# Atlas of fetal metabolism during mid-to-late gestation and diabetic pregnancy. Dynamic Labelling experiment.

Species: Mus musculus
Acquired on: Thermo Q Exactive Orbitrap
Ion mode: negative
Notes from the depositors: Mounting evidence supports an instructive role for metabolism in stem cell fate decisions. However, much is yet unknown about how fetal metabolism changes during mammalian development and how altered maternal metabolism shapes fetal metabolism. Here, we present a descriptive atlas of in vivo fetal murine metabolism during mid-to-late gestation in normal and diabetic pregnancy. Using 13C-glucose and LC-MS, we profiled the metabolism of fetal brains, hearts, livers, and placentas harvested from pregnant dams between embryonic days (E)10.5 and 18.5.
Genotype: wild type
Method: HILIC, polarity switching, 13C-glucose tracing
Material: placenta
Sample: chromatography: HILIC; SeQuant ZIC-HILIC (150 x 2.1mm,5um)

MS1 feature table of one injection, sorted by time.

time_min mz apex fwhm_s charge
1.74 498.3424 1.2e6 14 -
1.74 308.2953 1.0e6 8 -
1.74 500.3583 8.5e5 11 -
1.74 408.2050 7.6e5 18 -
1.74 199.1693 7.3e5 11 -
1.74 496.3267 7.1e5 11 -
1.74 493.3633 6.4e5 14 -
1.74 468.3316 6.1e5 11 -
1.74 309.2069 5.0e5 11 -
1.74 368.2434 4.6e5 11 -
1.74 157.0856 4.5e5 21 -
1.74 514.3369 4.4e5 14 -
1.74 346.1763 4.1e5 11 -
1.74 449.3738 4.1e5 11 -
1.74 352.2483 4.1e5 14 -
1.74 623.4984 4.1e5 11 -
1.74 482.3113 4.1e5 11 -
1.74 406.1894 4.0e5 11 -
1.74 495.3792 3.9e5 11 -
1.74 486.3426 3.7e5 14 -
1.74 269.2116 3.7e5 11 -
1.74 456.3321 3.5e5 11 -
1.74 384.2381 3.4e5 14 -
1.74 525.3892 3.2e5 11 -
1.78 280.2638 1.7e8 11 1
1.78 278.2483 2.7e7 11 1
1.78 296.2587 2.1e7 11 1
1.78 294.2430 1.6e7 11 1
1.78 308.2225 1.5e7 11 1
1.78 186.1124 1.3e7 11 1
1.78 254.2483 9.6e6 11 1
1.78 157.1221 7.8e6 14 1
1.78 282.2795 6.4e6 11 1
1.78 290.2119 3.1e6 11 1
1.78 358.2225 2.6e6 17 1
1.78 198.1125 2.5e6 17 1
1.78 172.0966 2.1e6 14 -
1.78 205.1587 1.7e6 11 -
1.78 481.3635 1.7e6 11 1
1.78 479.3475 1.6e6 14 1
1.78 328.2122 1.4e6 11 -
1.78 313.2378 1.4e6 14 1
1.78 451.3529 1.4e6 11 -
1.78 212.1282 1.3e6 17 -
1.78 842.5533 1.3e6 20 1
1.78 214.1074 1.1e6 14 -
1.78 818.5535 9.5e5 17 1
1.78 467.3475 8.8e5 8 -
1.78 324.2537 8.7e5 11 -
1.78 338.2328 8.3e5 11 -
1.78 465.3321 8.2e5 11 -
1.78 497.3584 8.0e5 11 -
1.78 228.1231 7.9e5 17 -
1.78 495.3423 7.9e5 11 -
1.78 356.2431 7.9e5 14 -
1.78 310.2020 7.7e5 11 -
1.78 298.2381 7.0e5 11 -
1.78 340.2483 6.9e5 14 -
1.78 171.1014 6.8e5 23 -
1.78 870.5845 6.7e5 20 1
1.78 210.1489 6.6e5 20 -
1.78 327.2172 6.5e5 14 -
1.78 484.3268 6.5e5 11 -
1.78 354.1911 6.3e5 14 -
1.78 154.1224 6.2e5 11 -
1.78 315.2536 5.8e5 11 -
1.78 372.2017 5.7e5 17 -
1.78 354.2275 5.4e5 14 -
1.78 298.2745 5.4e5 14 -
1.78 200.0917 5.3e5 14 -
1.78 226.1438 5.3e5 17 -
1.78 511.3735 5.1e5 11 -
1.78 409.2092 5.1e5 14 -
1.78 483.3795 4.8e5 11 -
1.78 509.3581 4.8e5 14 -
1.78 206.1176 4.5e5 17 -
1.78 866.5529 4.4e5 14 1
1.78 182.1539 4.3e5 11 -
1.78 463.3528 4.2e5 14 -
1.78 868.5674 4.1e5 14 1
1.78 187.0964 4.1e5 23 -
1.78 525.3531 4.0e5 8 -
1.78 125.0958 3.9e5 14 -
1.78 370.2225 3.8e5 14 -
1.78 325.2009 3.8e5 11 -
1.78 354.2642 3.8e5 14 -
1.78 134.8933 3.7e5 23 -
1.78 322.2376 3.6e5 11 -
1.78 168.1381 3.6e5 14 -
1.78 344.1970 3.5e5 11 -
1.78 372.2383 3.3e5 17 -
1.78 159.1013 3.3e5 23 -
1.78 338.2691 3.3e5 14 -
1.83 310.2381 2.5e7 11 1
1.83 312.2537 2.5e7 14 1
1.83 292.2276 2.2e7 14 1
1.83 314.2694 1.6e7 11 1
1.83 170.1174 7.2e6 17 1
1.83 326.2329 5.6e6 17 1
1.83 324.2172 4.8e6 14 1
1.83 201.0216 3.6e6 8 -
1.83 364.2251 3.5e6 14 1
1.83 156.1017 2.6e6 17 1
1.83 208.1332 2.4e6 17 1
1.83 276.2327 2.3e6 11 1
1.83 340.2119 2.1e6 17 1
1.83 306.2068 2.1e6 14 1
1.83 362.2095 1.9e6 14 1
1.83 346.2144 1.9e6 11 -
1.83 356.2069 1.5e6 14 1
1.83 184.1331 1.3e6 17 -
1.83 619.2873 1.2e6 11 -
1.83 169.1221 1.2e6 14 -
1.83 322.2017 1.2e6 14 1
1.83 184.0967 1.1e6 14 -
1.83 216.1231 1.0e6 17 -
1.83 348.2300 8.2e5 11 -
1.83 182.1175 7.4e5 17 -
1.83 329.2324 7.2e5 17 1
1.83 374.2175 6.8e5 17 -
1.83 820.5687 6.8e5 20 1
1.83 171.1377 6.6e5 14 -
1.83 376.1887 6.2e5 11 -
1.83 339.2277 6.0e5 20 -
1.83 226.2167 5.9e5 11 -
1.83 338.1967 5.4e5 17 -
1.83 270.2432 5.1e5 11 -
1.83 846.5846 4.8e5 20 1
1.83 344.2077 4.7e5 11 -
1.83 142.0860 4.5e5 14 -
1.83 353.2431 4.3e5 17 -
1.83 599.3180 4.3e5 11 -
1.83 284.2227 4.2e5 14 -
1.83 142.1224 4.0e5 20 -
1.83 794.5523 3.6e5 20 -
1.83 153.0908 3.4e5 20 -
1.83 194.1175 3.4e5 27 -
1.83 183.1379 3.4e5 14 -
1.83 792.5371 3.3e5 20 -
1.83 513.3530 3.2e5 8 -
1.83 208.0969 3.2e5 18 -
1.83 169.0857 3.2e5 17 -
1.87 328.2485 1.3e7 15 1
1.87 330.2642 9.4e6 15 1
1.87 200.1281 4.2e6 14 1
1.87 199.0060 3.9e6 8 -
1.87 366.2402 2.0e6 11 -
1.87 155.1064 1.4e6 17 -
1.87 321.0430 1.1e6 8 -
1.87 763.5589 1.1e6 17 1
1.87 396.2146 1.1e6 15 -
1.87 378.2042 1.1e6 11 -
1.87 202.1074 9.4e5 14 -
1.87 480.3083 9.0e5 8 -
1.87 436.2820 6.8e5 12 -
1.87 173.1170 6.4e5 17 -
1.87 135.0437 5.9e5 14 -
1.87 185.1171 5.4e5 17 -
1.87 394.1990 4.3e5 12 -
1.87 380.2010 3.9e5 11 1
1.87 524.2762 3.8e5 20 -
1.87 323.2329 3.7e5 23 -
1.87 369.2383 3.6e5 17 -
1.87 325.2487 3.3e5 14 -
1.87 478.2925 3.3e5 8 -
1.92 148.9512 1.0e7 12 -
1.92 584.3553 6.4e6 12 1
1.92 437.2663 2.1e6 12 1
1.92 143.1064 1.8e6 20 -
1.92 582.3399 1.6e6 12 1
1.92 604.3240 1.6e6 12 -
1.92 580.3239 1.4e6 9 1
1.92 435.2506 1.2e6 13 -
1.92 380.2197 1.2e6 15 1
1.92 343.2117 7.9e5 15 -
1.92 452.2771 7.5e5 9 -
1.92 343.1904 6.0e5 12 -
1.92 311.2334 5.4e5 15 -
1.92 433.2349 5.3e5 9 -
1.92 325.2124 4.1e5 15 -
1.92 628.3242 3.7e5 12 -
1.92 313.2127 3.4e5 9 -
1.97 556.3240 1.2e7 13 1
1.97 409.2350 5.0e6 13 1
1.97 344.2432 3.3e6 13 1
1.97 346.2589 1.8e6 13 -
1.97 355.2227 1.2e6 18 1
1.97 345.2061 1.0e6 10 -
1.97 385.2334 9.1e5 15 -
1.97 361.2007 9.0e5 18 -
1.97 382.2353 5.3e5 13 -
1.97 297.2175 5.3e5 12 -
1.97 494.3239 5.2e5 13 -
1.97 228.1596 4.0e5 18 -
1.97 540.3293 3.8e5 13 -
1.97 401.2280 3.3e5 19 -
2.02 224.1283 3.4e6 15 1
2.02 514.2828 9.8e5 13 -
2.02 210.1126 7.2e5 30 -
2.02 129.0907 5.5e5 27 -
